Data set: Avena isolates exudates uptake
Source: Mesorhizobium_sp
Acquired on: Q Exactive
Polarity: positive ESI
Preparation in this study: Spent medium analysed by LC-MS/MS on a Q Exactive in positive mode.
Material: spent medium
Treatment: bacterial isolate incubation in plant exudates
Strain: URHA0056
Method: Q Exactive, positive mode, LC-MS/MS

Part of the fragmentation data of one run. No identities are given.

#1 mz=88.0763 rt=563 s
strong (>30%): 88.0766
medium (5-30%): 70.0662 72.0818
weak (<5%): 72.0454

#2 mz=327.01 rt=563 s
strong (>30%): 98.9851 174.9929
medium (5-30%): 251.0006

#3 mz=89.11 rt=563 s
strong (>30%): 70.0662 72.0818
medium (5-30%): 72.0455
weak (<5%): 71.0695

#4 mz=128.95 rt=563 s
strong (>30%): 62.9828 84.0455
medium (5-30%): 55.0553 72.0818 112.1128

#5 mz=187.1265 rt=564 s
strong (>30%): 88.0225 187.1271
medium (5-30%): 83.0867 104.9932 142.0691

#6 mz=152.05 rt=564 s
strong (>30%): 152.0479
medium (5-30%): 58.0663 59.0741
weak (<5%): 65.9993 84.0526

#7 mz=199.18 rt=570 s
strong (>30%): 74.0975 100.0767 175.9859 199.1816
medium (5-30%): 69.0710 111.1177 116.9729 131.9960 157.9753
weak (<5%): 152.9697

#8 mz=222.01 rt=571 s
strong (>30%): 98.9761 116.9866 134.9970 140.0023 158.0132
medium (5-30%): 62.9829 153.0077 176.0232
weak (<5%): 98.0433 180.9793 181.0273 198.9888 212.8768

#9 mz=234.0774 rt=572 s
strong (>30%): 144.9936 234.0779
medium (5-30%): 112.0740

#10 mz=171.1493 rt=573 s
strong (>30%): 89.0719 171.1499
medium (5-30%): 72.0454
weak (<5%): 83.0866

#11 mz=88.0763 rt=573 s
strong (>30%): 88.0766
medium (5-30%): 70.0661 72.0818
weak (<5%): 72.0454

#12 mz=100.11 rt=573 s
strong (>30%): 55.0554 56.9660 59.0615 83.0865
medium (5-30%): 71.9528 100.1130
weak (<5%): 84.0902

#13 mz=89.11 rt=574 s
strong (>30%): 70.0662 72.0818
medium (5-30%): 72.0455
weak (<5%): 71.0695

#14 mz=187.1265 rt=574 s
strong (>30%): 88.0225 187.1270
medium (5-30%): 83.0866 104.9932 142.0693
weak (<5%): 105.0491

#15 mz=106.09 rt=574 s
strong (>30%): 70.0662 88.0767 106.0870

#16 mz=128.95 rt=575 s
strong (>30%): 62.9828 84.0452
medium (5-30%): 109.9612 112.1130

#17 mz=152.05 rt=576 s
strong (>30%): 152.0480
medium (5-30%): 58.0663 59.0741

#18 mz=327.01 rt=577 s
strong (>30%): 98.9851 174.9929
medium (5-30%): 251.0015
weak (<5%): 166.0732

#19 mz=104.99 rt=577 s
strong (>30%): 70.0662 88.0766
weak (<5%): 88.0223

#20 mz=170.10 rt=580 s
strong (>30%): 89.0718 170.0970
medium (5-30%): 72.0454
weak (<5%): 55.0553 83.0866 92.0502 93.0584 111.8863

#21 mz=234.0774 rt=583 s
strong (>30%): 144.9937 234.0778
medium (5-30%): 112.0739

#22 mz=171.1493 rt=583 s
strong (>30%): 89.0719 171.1500
medium (5-30%): 72.0455 83.0862

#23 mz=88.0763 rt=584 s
strong (>30%): 88.0766
medium (5-30%): 70.0662 72.0818
weak (<5%): 68.0505 71.0696 72.0454

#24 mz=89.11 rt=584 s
strong (>30%): 70.0662 72.0818
medium (5-30%): 72.0455
weak (<5%): 71.0696 73.0851

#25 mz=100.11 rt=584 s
strong (>30%): 55.0554 56.9660 59.0615 83.0866 100.1129
medium (5-30%): 71.9530
weak (<5%): 60.0456 69.0348

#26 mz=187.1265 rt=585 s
strong (>30%): 88.0225 187.1272
medium (5-30%): 83.0865 104.9932 130.9393

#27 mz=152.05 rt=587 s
strong (>30%): 152.0479
medium (5-30%): 58.0663 59.0742
weak (<5%): 54.9680 89.0607

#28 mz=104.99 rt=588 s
strong (>30%): 70.0662 88.0766
medium (5-30%): 60.0455 60.0817 95.0506

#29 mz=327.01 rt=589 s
strong (>30%): 98.9850 174.9931
medium (5-30%): 251.0008
weak (<5%): 64.0374 300.1268

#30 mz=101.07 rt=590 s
strong (>30%): 59.0615
medium (5-30%): 55.0554 60.0455 74.0611 74.0975 83.0865 101.0717
weak (<5%): 84.0896

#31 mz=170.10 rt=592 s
strong (>30%): 72.0454 89.0719 170.0971
medium (5-30%): 83.0865
weak (<5%): 92.0504 93.0580 125.1080

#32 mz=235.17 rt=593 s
strong (>30%): 144.9936 235.1701
medium (5-30%): 112.0740
weak (<5%): 57.0710 145.9966 146.9890 179.1075 187.1522

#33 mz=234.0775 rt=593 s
strong (>30%): 144.9937 234.0779
medium (5-30%): 112.0743

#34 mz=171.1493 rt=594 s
strong (>30%): 89.0719 171.1499
medium (5-30%): 72.0454 83.0865

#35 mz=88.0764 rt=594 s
strong (>30%): 70.0662 88.0767
medium (5-30%): 72.0819
weak (<5%): 72.0455

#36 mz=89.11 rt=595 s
strong (>30%): 70.0662 72.0819
medium (5-30%): 72.0455
weak (<5%): 71.0696

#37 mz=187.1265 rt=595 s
strong (>30%): 88.0225 187.1272
medium (5-30%): 83.0865 104.9930 142.0693
weak (<5%): 105.0486 130.9389

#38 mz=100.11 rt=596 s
strong (>30%): 55.0554 59.0615 83.0865
medium (5-30%): 56.9659 71.9529 100.1131

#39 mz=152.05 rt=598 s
strong (>30%): 152.0479
medium (5-30%): 58.0661 59.0741
weak (<5%): 55.0632 70.9907 107.8552 115.8603

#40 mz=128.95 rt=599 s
strong (>30%): 62.9828
medium (5-30%): 55.0553 57.0155 69.0749 111.0562

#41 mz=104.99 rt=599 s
strong (>30%): 70.0661 88.0766
medium (5-30%): 53.0398 58.0663 60.0819 60.9891 65.9948 88.1116

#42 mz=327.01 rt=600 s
strong (>30%): 98.9850 174.9929
medium (5-30%): 251.0017

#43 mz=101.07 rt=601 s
strong (>30%): 59.0615
medium (5-30%): 55.0554 74.0974 83.0865
weak (<5%): 60.0455 84.0900 101.0722

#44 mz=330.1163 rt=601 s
strong (>30%): 98.9851 330.1174
medium (5-30%): 152.0692 174.9931 176.9894
weak (<5%): 84.0819 104.9933 106.0639 113.8499 150.0534 165.8481 201.0388 231.1348 306.0138

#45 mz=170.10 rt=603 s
strong (>30%): 72.0454 89.0719 170.0972
medium (5-30%): 83.0866
weak (<5%): 93.0581 125.1079

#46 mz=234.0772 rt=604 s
strong (>30%): 144.9936 234.0779
medium (5-30%): 112.0742
weak (<5%): 193.1319

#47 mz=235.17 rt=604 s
strong (>30%): 144.9936 235.1700
medium (5-30%): 112.0741
weak (<5%): 53.9411 59.0342 61.9289 62.9835 88.8935 145.9969 146.9889 179.1071

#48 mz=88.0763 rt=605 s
strong (>30%): 70.0662 88.0766
medium (5-30%): 72.0818
weak (<5%): 72.0454

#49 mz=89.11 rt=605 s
strong (>30%): 70.0662 72.0818
medium (5-30%): 71.0694 72.0454
weak (<5%): 73.0852

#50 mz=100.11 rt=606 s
strong (>30%): 55.0554 59.0615 83.0865
medium (5-30%): 56.9660 71.9529 100.1128

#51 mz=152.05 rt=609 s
strong (>30%): 152.0478
medium (5-30%): 58.0663 59.0741
weak (<5%): 74.9551

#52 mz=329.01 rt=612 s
strong (>30%): 98.9850 174.9928
medium (5-30%): 104.9930 176.9902 251.0017 252.9972

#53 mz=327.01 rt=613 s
strong (>30%): 98.9850 174.9924
medium (5-30%): 251.0009
weak (<5%): 247.9979

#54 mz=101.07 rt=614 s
strong (>30%): 59.0615
medium (5-30%): 55.0554 83.0865
weak (<5%): 74.0609 74.0974 101.0718

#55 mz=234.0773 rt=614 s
strong (>30%): 144.9936 234.0777
medium (5-30%): 112.0740
weak (<5%): 88.0225

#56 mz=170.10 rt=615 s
strong (>30%): 72.0454 89.0718 170.0971
medium (5-30%): 83.0867
weak (<5%): 92.0501 125.1084

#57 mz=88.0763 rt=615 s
strong (>30%): 70.0661 88.0766
medium (5-30%): 72.0818
weak (<5%): 71.0695 72.0453

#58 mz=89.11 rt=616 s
strong (>30%): 70.0661 72.0818
medium (5-30%): 71.0695 72.0454

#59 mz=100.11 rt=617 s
strong (>30%): 55.0554 59.0615 83.0865
medium (5-30%): 56.9659 71.9530 72.0451 100.1130
weak (<5%): 60.0455

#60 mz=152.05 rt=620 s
strong (>30%): 152.0477
medium (5-30%): 58.0663 59.0740
weak (<5%): 134.0604

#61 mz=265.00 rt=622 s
strong (>30%): 223.9776 241.9883 256.0036

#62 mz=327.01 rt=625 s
strong (>30%): 98.9850 174.9931
medium (5-30%): 251.0005

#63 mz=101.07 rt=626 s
strong (>30%): 59.0615
medium (5-30%): 55.0554 60.0454 74.0975 83.0864
weak (<5%): 58.0662 72.0454 74.0611 101.0720

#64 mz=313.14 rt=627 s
strong (>30%): 91.0551 149.0239 278.9473
medium (5-30%): 63.9961 80.9490 149.8313 277.9493
weak (<5%): 50.0575 72.9880 105.0320 163.2047 186.1749 211.0792

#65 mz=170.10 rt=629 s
strong (>30%): 72.0454 89.0719 170.0971
medium (5-30%): 83.0867
weak (<5%): 92.0504 114.9622 125.1078

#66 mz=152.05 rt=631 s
strong (>30%): 152.0476
medium (5-30%): 58.0662 59.0741
weak (<5%): 50.9587 54.0698 60.0723 89.0605 94.0034

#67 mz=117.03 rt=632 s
strong (>30%): 58.0663 59.0741 70.0661 74.0247 74.9319 76.9290 88.0767
medium (5-30%): 59.0502 72.0455 72.0817 98.0722
weak (<5%): 77.9371 87.9621 99.0200

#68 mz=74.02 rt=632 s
strong (>30%): 54.8969 56.0506

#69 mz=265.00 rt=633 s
strong (>30%): 223.9776 241.9883 256.0036

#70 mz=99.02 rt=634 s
strong (>30%): 56.9659 71.9529 83.0865
medium (5-30%): 55.0554 72.0455

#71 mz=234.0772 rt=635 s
strong (>30%): 144.9937 234.0777
medium (5-30%): 112.0742
weak (<5%): 80.9489 206.0753

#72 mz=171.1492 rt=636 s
strong (>30%): 89.0719 171.1499
medium (5-30%): 72.0455 83.0866 139.0120
weak (<5%): 96.0066 125.1080

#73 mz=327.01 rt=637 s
strong (>30%): 98.9850 174.9930
medium (5-30%): 251.0006

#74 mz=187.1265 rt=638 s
strong (>30%): 88.0225 187.1268
medium (5-30%): 83.0864
weak (<5%): 105.0489

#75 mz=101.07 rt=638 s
strong (>30%): 59.0615
medium (5-30%): 55.0554 74.0974 83.0865
weak (<5%): 58.0663 101.0719

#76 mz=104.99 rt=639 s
strong (>30%): 60.0819 70.0660 88.0767
medium (5-30%): 53.0397 58.0663 62.9697 72.9666

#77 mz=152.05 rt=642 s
strong (>30%): 152.0479
medium (5-30%): 58.0663 59.0741
weak (<5%): 90.9562 97.8850 102.8525 139.9885

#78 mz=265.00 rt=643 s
strong (>30%): 223.9777 241.9884 256.0042
weak (<5%): 104.9934 196.9674 241.9636

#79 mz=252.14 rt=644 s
strong (>30%): 98.9850 104.1078 241.9884
medium (5-30%): 59.0503 174.9927 195.9562 223.9777
weak (<5%): 173.0333 212.8871

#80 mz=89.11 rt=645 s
strong (>30%): 70.0662 72.0454 72.0818
medium (5-30%): 71.0694

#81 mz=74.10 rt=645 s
strong (>30%): 74.0975
weak (<5%): 56.0505 58.0663

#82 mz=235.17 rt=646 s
strong (>30%): 235.1701
medium (5-30%): 144.9937 179.1073
weak (<5%): 50.0802 57.0711 109.1169 112.0738 146.9893 202.8498

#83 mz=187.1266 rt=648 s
strong (>30%): 88.0225 187.1270
medium (5-30%): 83.0865 104.9930
weak (<5%): 105.0490 130.9392 142.0691

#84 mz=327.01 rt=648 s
strong (>30%): 98.9851 174.9931
medium (5-30%): 251.0012

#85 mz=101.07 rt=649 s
strong (>30%): 59.0615
medium (5-30%): 55.0553 60.0455 74.0611 74.0977 83.0865
weak (<5%): 84.0900 101.0719

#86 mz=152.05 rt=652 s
strong (>30%): 152.0479
medium (5-30%): 58.0662 59.0740
weak (<5%): 57.9418

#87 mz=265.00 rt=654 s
strong (>30%): 223.9777 241.9883
medium (5-30%): 256.0037

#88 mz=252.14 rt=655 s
strong (>30%): 98.9850 104.1078
medium (5-30%): 241.9886
weak (<5%): 59.0501 69.0344 80.9492 106.1058 132.1028 174.9928 189.0193 223.9780

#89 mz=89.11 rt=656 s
strong (>30%): 70.0662 72.0455 72.0818
medium (5-30%): 71.0694

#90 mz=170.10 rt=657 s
strong (>30%): 72.0454 89.0719 170.0972
weak (<5%): 83.0865 114.9621 125.1084

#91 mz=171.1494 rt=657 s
strong (>30%): 89.0719 171.1498
medium (5-30%): 72.0454
weak (<5%): 83.0866
